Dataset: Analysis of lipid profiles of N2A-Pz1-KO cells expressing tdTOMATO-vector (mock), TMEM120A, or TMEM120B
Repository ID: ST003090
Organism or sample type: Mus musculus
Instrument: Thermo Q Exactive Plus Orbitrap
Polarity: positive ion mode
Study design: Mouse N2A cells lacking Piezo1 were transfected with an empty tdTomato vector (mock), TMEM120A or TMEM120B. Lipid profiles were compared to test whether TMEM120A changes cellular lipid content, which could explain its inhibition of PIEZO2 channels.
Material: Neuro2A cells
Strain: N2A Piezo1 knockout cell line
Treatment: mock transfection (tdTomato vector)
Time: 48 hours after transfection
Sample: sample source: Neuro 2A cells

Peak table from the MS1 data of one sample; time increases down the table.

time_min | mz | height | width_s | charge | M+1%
16.31 | 703.6057 | 9.7e4 | 10 | - | -
16.32 | 593.5861 | 7.4e4 | 10 | - | -
16.33 | 778.7272 | 1.0e5 | 11 | - | -
16.34 | 868.7952 | 1.2e5 | 10 | - | -
16.34 | 936.8574 | 9.3e4 | 12 | - | -
16.35 | 872.7688 | 3.3e5 | 17 | - | -
16.35 | 740.6187 | 7.8e4 | 10 | 1 | 72
16.36 | 867.8191 | 1.8e5 | 9 | - | -
16.37 | 801.6934 | 3.4e5 | 11 | 1 | 59
16.38 | 927.8035 | 2.2e5 | 14 | 1 | 39
16.38 | 856.8216 | 1.4e5 | 9 | - | -
16.38 | 833.7458 | 1.2e5 | 14 | - | -
16.38 | 919.7302 | 7.9e4 | 12 | - | -
16.38 | 430.2583 | 2.4e5 | 299 | - | -
16.38 | 833.8094 | 1.5e5 | 9 | - | -
16.38 | 557.4557 | 1.1e5 | 11 | - | -
16.38 | 592.6019 | 8.3e4 | 12 | - | -
16.38 | 869.7986 | 8.1e4 | 10 | - | -
16.38 | 534.8853 | 7.3e4 | 410 | - | -
16.39 | 367.3353 | 3.1e5 | 12 | 1 | 29
16.39 | 915.8974 | 2.8e5 | 11 | 1 | 28
16.39 | 866.8157 | 2.7e5 | 11 | - | -
16.39 | 880.8317 | 2.6e5 | 12 | 1 | 73
16.39 | 843.8124 | 2.0e5 | 12 | - | -
16.39 | 536.9570 | 1.4e5 | 426 | 1 | 26
16.39 | 871.8440 | 1.2e5 | 9 | - | -
16.39 | 870.8232 | 1.1e5 | 9 | - | -
16.40 | 952.8162 | 2.0e5 | 15 | - | -
16.40 | 898.8686 | 1.0e5 | 10 | - | -
16.40 | 894.8110 | 8.5e4 | 10 | - | -
16.40 | 593.9057 | 7.2e4 | 382 | - | -
16.41 | 808.7746 | 5.4e5 | 13 | 1 | 57
16.41 | 906.8470 | 3.7e5 | 12 | - | -
16.41 | 385.3458 | 3.5e5 | 13 | 1 | 39
16.41 | 851.7855 | 2.6e5 | 12 | - | -
16.41 | 1012.8608 | 2.0e5 | 39 | 1 | 73
16.41 | 570.5466 | 1.6e5 | 10 | 1 | 38
16.41 | 799.7477 | 1.3e5 | 11 | - | -
16.41 | 923.7876 | 1.1e5 | 12 | - | -
16.41 | 523.4715 | 9.0e4 | 12 | - | -
16.42 | 926.8002 | 3.6e5 | 15 | - | -
16.42 | 885.8593 | 1.9e5 | 11 | 1 | 63
16.42 | 859.8078 | 1.1e5 | 9 | - | -
16.43 | 1038.8811 | 2.0e5 | 24 | 1 | 75
16.43 | 873.7720 | 1.9e5 | 19 | - | -
16.44 | 827.7089 | 5.5e5 | 13 | 1 | 58
16.44 | 892.8313 | 3.9e5 | 11 | 1 | 68
16.44 | 834.7879 | 2.6e5 | 13 | - | -
16.44 | 860.7686 | 1.6e5 | 15 | 1 | 60
16.44 | 953.8195 | 1.4e5 | 13 | - | -
16.44 | 844.8157 | 1.0e5 | 12 | - | -
16.44 | 912.8839 | 8.4e4 | 10 | - | -
16.45 | 722.6557 | 3.7e5 | 13 | - | -
16.45 | 859.8346 | 2.8e5 | 11 | - | -
16.45 | 598.6124 | 2.6e5 | 11 | 1 | 51
16.45 | 907.8505 | 2.4e5 | 13 | - | -
16.45 | 922.7844 | 2.0e5 | 10 | - | -
16.45 | 813.7301 | 7.5e4 | 12 | - | -
16.45 | 860.8093 | 7.3e4 | 13 | - | -
16.45 | 729.6203 | 2.4e5 | 16 | 1 | 22
16.45 | 752.6962 | 2.3e5 | 16 | - | -
16.45 | 539.4453 | 1.0e5 | 13 | - | -
16.46 | 898.7849 | 3.3e5 | 13 | - | -
16.46 | 793.7399 | 2.3e5 | 16 | 1 | 63
16.46 | 948.8002 | 1.2e5 | 9 | - | -
16.47 | 745.6524 | 1.1e5 | 14 | - | -
16.48 | 594.9434 | 2.6e5 | 455 | - | -
16.48 | 835.7910 | 1.7e5 | 12 | - | -
16.49 | 751.6928 | 5.1e5 | 15 | - | -
16.49 | 918.8469 | 2.5e5 | 13 | 1 | 62
16.49 | 899.7881 | 2.4e5 | 11 | - | -
16.49 | 721.5731 | 1.8e5 | 12 | - | -
16.50 | 728.6169 | 4.8e5 | 17 | - | -
16.50 | 932.8627 | 2.3e5 | 12 | 1 | 73
16.51 | 722.6430 | 1.3e5 | 9 | - | -
16.52 | 853.7239 | 4.6e5 | 13 | 1 | 61
16.52 | 744.6490 | 1.7e5 | 16 | - | -
16.52 | 606.6176 | 1.4e5 | 12 | - | -
16.52 | 854.7576 | 1.0e5 | 10 | 1 | 62
16.52 | 580.6020 | 9.9e4 | 8 | - | -
16.53 | 884.7899 | 6.2e5 | 15 | 1 | 60
16.53 | 824.8048 | 1.7e5 | 10 | 1 | 66
16.53 | 737.7007 | 1.4e5 | 11 | 1 | 55
16.54 | 912.8577 | 2.9e5 | 10 | - | -
16.54 | 722.5767 | 8.4e4 | 16 | - | -
16.55 | 952.8525 | 5.6e5 | 13 | - | -
16.55 | 759.6826 | 2.2e5 | 10 | - | -
16.55 | 838.8208 | 1.5e5 | 10 | - | -
16.55 | 925.8034 | 1.4e5 | 17 | - | -
16.55 | 783.7627 | 8.0e4 | 9 | - | -
16.55 | 958.8784 | 7.4e4 | 15 | - | -
16.56 | 810.7537 | 4.8e5 | 12 | 1 | 58
16.56 | 910.8056 | 2.6e5 | 16 | 1 | 61
16.56 | 889.7455 | 1.0e5 | 13 | 1 | 55
16.56 | 944.8627 | 7.8e4 | 13 | 1 | 87
16.57 | 879.7398 | 2.2e5 | 13 | - | -
16.57 | 953.8559 | 3.4e5 | 14 | 1 | 37
16.57 | 760.6859 | 1.2e5 | 10 | - | -
16.58 | 924.8003 | 2.4e5 | 16 | - | -
16.58 | 938.8733 | 2.2e5 | 11 | 1 | 58
